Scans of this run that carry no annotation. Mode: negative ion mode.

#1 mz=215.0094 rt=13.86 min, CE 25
- strong (above 10% of base peak): 215.009
- weak (below 10%): 214.960, 215.128, 215.058, 215.072

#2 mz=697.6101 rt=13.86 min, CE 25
- strong (above 10% of base peak): 301.214, 110.928, 259.869, 301.248, 293.709, 636.372

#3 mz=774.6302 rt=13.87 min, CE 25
- strong (above 10% of base peak): 139.006, 96.959, 112.985
- weak (below 10%): 301.235, 756.492, 700.953, 517.873, 144.907, 489.983, 462.435, 473.297

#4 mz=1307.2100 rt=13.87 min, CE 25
- strong (above 10% of base peak): 301.215, 672.583, 367.995, 300.019, 461.406, 282.969, 245.308

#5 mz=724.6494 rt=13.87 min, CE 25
- strong (above 10% of base peak): 89.023, 301.216
- weak (below 10%): 248.960, 88.003, 316.947, 87.007, 88.987, 722.076, 283.269, 446.378, 112.984, 346.128, 326.268, 202.979, 180.973

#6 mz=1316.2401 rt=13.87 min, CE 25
- strong (above 10% of base peak): 301.231, 634.619, 635.617, 611.151, 196.049, 454.917, 1187.970, 198.891

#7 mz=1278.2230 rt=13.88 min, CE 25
- strong (above 10% of base peak): 1278.222
- weak (below 10%): 660.613, 301.205, 142.025, 550.386, 371.072, 867.232, 583.454, 369.750, 152.903

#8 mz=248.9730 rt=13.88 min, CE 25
- strong (above 10% of base peak): 248.973
- weak (below 10%): 112.985

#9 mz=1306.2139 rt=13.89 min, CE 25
- strong (above 10% of base peak): 301.213, 144.914, 283.693, 1010.326, 850.261, 775.281, 120.100, 579.882, 234.754

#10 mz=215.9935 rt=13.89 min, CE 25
- strong (above 10% of base peak): 215.993
- weak (below 10%): 144.008

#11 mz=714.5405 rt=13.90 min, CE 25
- strong (above 10% of base peak): 78.918, 668.647, 279.233
- weak (below 10%): 255.232, 301.222, 415.363, 229.094, 238.931, 387.324, 452.276, 497.054, 187.084

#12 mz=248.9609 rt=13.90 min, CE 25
- strong (above 10% of base peak): 112.985
- weak (below 10%): 154.973

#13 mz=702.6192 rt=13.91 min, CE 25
- strong (above 10% of base peak): 301.215, 334.581

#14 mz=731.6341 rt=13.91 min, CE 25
- strong (above 10% of base peak): 96.008, 301.218, 366.310, 401.170, 530.504

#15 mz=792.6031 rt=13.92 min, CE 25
- strong (above 10% of base peak): 113.925, 156.980, 301.221, 329.248
- weak (below 10%): 112.984, 316.946, 255.234, 158.892, 98.938, 144.912, 271.096, 628.787, 129.883, 78.114, 386.188

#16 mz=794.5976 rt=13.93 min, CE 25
- strong (above 10% of base peak): 115.920, 158.975
- weak (below 10%): 100.932, 99.925, 116.927, 301.222

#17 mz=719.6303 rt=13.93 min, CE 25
- strong (above 10% of base peak): 84.008, 634.616, 83.024, 301.214, 378.371
- weak (below 10%): 323.867

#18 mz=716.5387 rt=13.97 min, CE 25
- strong (above 10% of base peak): 80.916
- weak (below 10%): 78.918, 281.248, 255.232, 301.237, 301.202, 79.111, 400.013

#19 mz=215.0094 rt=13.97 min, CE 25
- strong (above 10% of base peak): 215.009
- weak (below 10%): 215.128, 214.960

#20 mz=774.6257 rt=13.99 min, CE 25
- strong (above 10% of base peak): 112.985, 139.006, 96.959, 126.903
- weak (below 10%): 292.848, 514.937, 204.084, 87.124, 238.947, 76.897

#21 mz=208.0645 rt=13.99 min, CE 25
- strong (above 10% of base peak): 208.064
- weak (below 10%): 164.107, 79.956, 122.024

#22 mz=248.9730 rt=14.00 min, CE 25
- strong (above 10% of base peak): 248.973, 112.985
- weak (below 10%): 154.973, 152.977

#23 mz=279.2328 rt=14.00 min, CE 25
- strong (above 10% of base peak): 279.233
- weak (below 10%): 173.099

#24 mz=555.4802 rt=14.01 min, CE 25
- strong (above 10% of base peak): 555.479
- weak (below 10%): 231.774, 117.598, 144.664, 119.851

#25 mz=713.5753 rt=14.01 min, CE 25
- strong (above 10% of base peak): 283.264, 667.646
- weak (below 10%): 117.035, 411.409, 478.082, 284.267, 376.841, 124.101, 131.076, 254.918, 135.903

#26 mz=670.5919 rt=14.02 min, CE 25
- strong (above 10% of base peak): 670.598, 301.210, 360.071, 138.022, 451.679, 536.860, 251.287

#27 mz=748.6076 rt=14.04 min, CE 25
- strong (above 10% of base peak): 112.985
- weak (below 10%): 688.540, 334.812, 489.703, 572.242, 216.874, 714.426

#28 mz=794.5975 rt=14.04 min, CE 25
- strong (above 10% of base peak): 115.920, 158.975, 303.233, 301.219
- weak (below 10%): 100.932, 281.247, 265.254, 144.898, 520.409, 151.996, 197.213

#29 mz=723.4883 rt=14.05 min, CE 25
- strong (above 10% of base peak): 383.189, 115.920, 723.490, 439.217, 283.265, 301.203, 301.246, 303.235, 152.995
- weak (below 10%): 116.928, 419.256, 87.007, 697.734, 154.943, 488.528, 455.529, 272.340, 99.925, 79.075

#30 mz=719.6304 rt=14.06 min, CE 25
- strong (above 10% of base peak): 84.008, 634.612, 255.230, 713.630, 143.183

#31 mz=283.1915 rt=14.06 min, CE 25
- strong (above 10% of base peak): 283.194, 265.180, 221.189
- weak (below 10%): 110.938, 101.067, 117.889

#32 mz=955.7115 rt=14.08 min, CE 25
- strong (above 10% of base peak): 112.985, 827.704, 231.112
- weak (below 10%): 566.204

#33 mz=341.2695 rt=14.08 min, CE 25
- strong (above 10% of base peak): 75.008, 297.244, 239.041, 301.217, 281.088, 283.264, 341.271, 130.042, 89.023, 119.849

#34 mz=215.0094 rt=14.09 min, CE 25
- strong (above 10% of base peak): 215.009
- weak (below 10%): 215.127, 214.960, 215.058, 215.048, 214.970

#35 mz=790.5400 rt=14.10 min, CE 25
- strong (above 10% of base peak): 327.233, 790.543, 283.271, 480.310, 283.237, 301.216, 255.235
- weak (below 10%): 144.889, 246.025, 159.176

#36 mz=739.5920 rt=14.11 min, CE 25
- strong (above 10% of base peak): 304.235, 303.233, 255.233, 714.929, 110.921, 168.029

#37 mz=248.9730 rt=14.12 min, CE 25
- strong (above 10% of base peak): 248.973
- weak (below 10%): 112.985, 154.973, 152.978

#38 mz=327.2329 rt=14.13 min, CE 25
- strong (above 10% of base peak): 283.242, 301.217, 75.007, 121.004, 320.973, 93.049

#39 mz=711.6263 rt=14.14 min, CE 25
- strong (above 10% of base peak): 301.214, 711.633, 665.624, 182.055, 283.157, 597.161, 178.209, 127.989

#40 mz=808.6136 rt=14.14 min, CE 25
- strong (above 10% of base peak): 115.920, 158.975
- weak (below 10%): 100.933, 301.225, 99.925, 116.928, 132.921, 535.430, 249.215, 106.912, 294.838

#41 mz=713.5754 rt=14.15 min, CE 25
- strong (above 10% of base peak): 301.230, 667.644, 464.802, 677.211, 343.940, 347.139, 141.138, 439.839, 310.180

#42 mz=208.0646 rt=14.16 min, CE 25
- strong (above 10% of base peak): 208.064
- weak (below 10%): 164.107, 204.808, 104.120, 114.921

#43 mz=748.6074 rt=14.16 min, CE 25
- strong (above 10% of base peak): 112.985, 99.007, 115.919, 301.218, 688.549, 492.312, 365.908
- weak (below 10%): 251.222, 85.941

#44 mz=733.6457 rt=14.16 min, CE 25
- strong (above 10% of base peak): 84.008, 648.628, 301.224, 83.024
- weak (below 10%): 424.210, 466.139, 408.705, 263.268, 89.970, 177.969

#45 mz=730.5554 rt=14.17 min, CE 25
- strong (above 10% of base peak): 80.916, 78.918
- weak (below 10%): 464.049, 117.950, 510.001, 113.926, 330.996

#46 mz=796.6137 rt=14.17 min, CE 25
- strong (above 10% of base peak): 115.920, 158.975
- weak (below 10%): 286.801, 301.209, 100.933, 93.063, 541.821, 75.989

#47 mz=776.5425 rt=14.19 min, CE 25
- strong (above 10% of base peak): 126.904
- weak (below 10%): 301.213, 730.842, 564.150, 112.985, 700.234, 190.086, 139.006, 200.217, 292.841, 231.881, 180.868

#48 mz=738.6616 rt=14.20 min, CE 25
- strong (above 10% of base peak): 89.023, 303.233, 255.233, 301.209, 452.278
- weak (below 10%): 316.971, 85.103, 492.764, 110.940

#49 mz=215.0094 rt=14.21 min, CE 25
- strong (above 10% of base peak): 215.009
- weak (below 10%): 215.127, 215.059, 214.961, 215.048, 214.970

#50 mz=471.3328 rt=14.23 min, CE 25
- strong (above 10% of base peak): 113.023, 293.242, 144.906, 301.221

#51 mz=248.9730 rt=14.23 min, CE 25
- strong (above 10% of base peak): 248.973
- weak (below 10%): 112.985, 154.973

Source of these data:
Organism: Mus musculus
MS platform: Thermo Q Exactive Plus Orbitrap
Study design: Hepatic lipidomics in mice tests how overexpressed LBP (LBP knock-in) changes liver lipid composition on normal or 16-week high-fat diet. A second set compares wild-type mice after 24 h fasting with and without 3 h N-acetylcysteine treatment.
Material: liver
Treatment: 24 h fasting, no NAC
Method: negative mode, reversed phase C18
Genotype: wild type
Run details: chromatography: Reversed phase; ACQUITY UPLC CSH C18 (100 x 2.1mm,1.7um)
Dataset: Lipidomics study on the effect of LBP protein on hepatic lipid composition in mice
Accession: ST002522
